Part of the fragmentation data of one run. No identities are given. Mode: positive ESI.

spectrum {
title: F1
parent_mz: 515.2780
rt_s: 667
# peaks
69.070   217, 109.103   217, 117.095   489
134.072   196, 189.040   217, 190.968   261
233.186   381, 287.273   217, 315.200   435
360.040   217, 365.222   261, 371.156   370
371.279   217, 374.209   207, 381.322   228
397.305   207, 404.349   359, 409.428   294
447.300   228, 473.286   315, 474.328   250
475.228   565, 475.275   467, 475.320   261
497.279   903, 497.298   999, 498.282   834
498.307   446
}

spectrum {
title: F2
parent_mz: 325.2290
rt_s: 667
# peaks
69.068   422, 81.072   322, 83.091   333
105.070   311, 107.088   288, 109.103   999
114.097   766, 121.100   422, 137.133   477
143.094   610, 149.134   732, 151.151   610
178.176   566, 182.162   300, 212.072   633
225.077   366, 226.124   311, 244.160   300
245.230   433, 255.913   277, 267.204   277
269.015   322, 283.201   377, 284.293   688
285.111   741, 285.279   300, 288.040   754
308.243   288
}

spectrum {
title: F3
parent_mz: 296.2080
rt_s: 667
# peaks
70.076   123, 88.074   133, 95.089   109
98.968   158, 102.092   163, 116.113   138
133.106   252, 139.032   113, 170.999   173
183.079   123, 183.103   118, 191.089   148
196.115   123, 197.007   118, 197.102   163
199.108   113, 207.128   123, 210.130   217
211.104   158, 214.218   999, 238.072   168
239.074   158, 239.176   133, 255.224   133
256.266   419, 266.196   113, 267.192   118
283.148   128
}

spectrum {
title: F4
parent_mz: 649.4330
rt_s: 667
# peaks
128.084   290, 229.081   322, 250.107   290
269.116   322, 313.278   403, 319.223   354
324.136   322, 324.257   387, 367.209   354
375.197   322, 398.190   322, 409.197   322
440.157   338, 445.274   435, 464.688   612
491.294   548, 491.421   419, 573.343   371
585.940   322, 586.308   999, 590.295   645
604.375   322, 606.737   306, 609.336   306
609.376   419, 618.818   322, 626.728   322
632.451   387
}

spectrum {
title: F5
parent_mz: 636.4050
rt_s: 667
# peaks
165.127   77, 183.184   154, 212.134   50
239.255   88, 313.281   56, 331.105   79
388.181   59, 472.948   63, 477.301   56
483.239   70, 490.134   56, 490.327   50
493.155   59, 495.407   999, 495.431   105
496.411   314, 510.338   88, 520.347   68
545.446   84, 550.279   56, 573.377   54
578.423   81, 581.343   54, 590.407   93
608.381   50, 618.402   86, 619.426   113
636.413   303
}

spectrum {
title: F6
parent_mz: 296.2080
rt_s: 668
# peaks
69.075   57, 71.088   50, 91.057   57
91.064   162, 92.060   60, 93.069   64
95.088   107, 111.986   55, 121.064   91
121.110   67, 131.089   69, 137.137   50
142.993   48, 165.093   62, 185.131   91
196.111   57, 200.143   60, 205.195   57
211.094   57, 214.220   999, 232.215   60
232.925   60, 238.930   88, 240.028   52
256.266   284, 266.102   105, 279.194   60
281.229   60
}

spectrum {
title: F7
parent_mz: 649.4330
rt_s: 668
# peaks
86.097   29, 208.109   74, 222.863   29
273.146   55, 293.255   33, 294.240   29
297.807   32, 320.198   39, 328.979   29
345.238   39, 368.655   32, 421.307   29
456.330   29, 472.770   33, 485.930   30
496.388   29, 509.404   30, 515.128   61
539.221   39, 550.214   36, 556.150   36
564.301   30, 573.341   59, 590.368   36
604.202   30, 638.641   48, 641.268   80
649.442   999
}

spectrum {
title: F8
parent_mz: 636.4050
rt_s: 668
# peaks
123.117   69, 135.090   74, 205.170   157
208.175   58, 248.984   144, 283.280   58
284.202   104, 287.147   53, 307.211   61
336.142   56, 385.184   53, 408.004   64
438.190   56, 492.999   53, 495.404   999
495.438   130, 496.407   333, 496.440   64
501.190   56, 518.917   106, 534.992   74
560.177   74, 593.478   77, 595.336   77
612.036   69, 618.424   165, 618.497   58
619.406   77
}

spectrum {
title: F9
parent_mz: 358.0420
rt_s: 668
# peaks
75.044   388, 81.065   388, 109.023   268
119.089   358, 135.118   552, 137.096   298
165.027   417, 177.077   566, 185.132   268
189.136   358, 193.198   313, 194.111   313
198.139   388, 206.123   343, 217.106   358
230.151   298, 232.106   343, 232.935   403
267.997   268, 268.166   268, 270.001   645
270.983   343, 297.172   358, 300.269   417
313.258   313, 324.990   999, 325.994   343
348.425   298
}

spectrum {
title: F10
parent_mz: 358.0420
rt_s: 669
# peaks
73.048   298, 95.092   367, 114.096   390
123.124   367, 151.062   574, 153.048   241
169.096   230, 171.090   275, 188.156   264
189.076   551, 199.230   379, 239.100   310
240.847   241, 245.053   321, 268.011   379
270.007   999, 273.156   505, 300.253   310
305.229   425, 309.151   413, 314.079   275
316.194   436, 317.273   373, 317.689   253
318.212   287, 318.285   872, 324.991   321
342.218   275
}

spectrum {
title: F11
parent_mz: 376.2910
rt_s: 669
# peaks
129.055   430, 134.050   280, 145.102   210
148.114   190, 159.119   240, 162.131   200
165.058   240, 188.147   250, 231.063   290
239.114   400, 252.079   360, 265.141   290
266.998   270, 268.004   830, 269.009   901
269.998   700, 270.991   440, 271.002   240
273.095   230, 319.179   210, 335.241   460
335.260   490, 336.016   240, 336.284   220
337.222   310, 358.073   999, 359.265   200
376.296   379
}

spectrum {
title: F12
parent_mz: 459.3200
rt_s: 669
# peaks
109.065   339, 121.098   357, 127.066   482
135.081   375, 147.113   393, 154.058   357
161.112   803, 169.106   410, 178.924   428
189.085   402, 189.093   375, 204.172   393
205.123   375, 241.168   999, 257.185   357
283.207   357, 288.269   339, 291.188   339
293.201   446, 301.180   357, 325.222   428
377.243   410, 380.300   446, 385.295   428
399.250   357, 406.283   696, 415.378   536
431.358   446
}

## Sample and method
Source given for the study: cover crops
Preparation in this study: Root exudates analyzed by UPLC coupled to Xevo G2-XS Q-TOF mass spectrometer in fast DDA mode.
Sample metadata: material: root exudate
Data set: CoverCrop RootExudates LCMS/MS DDA
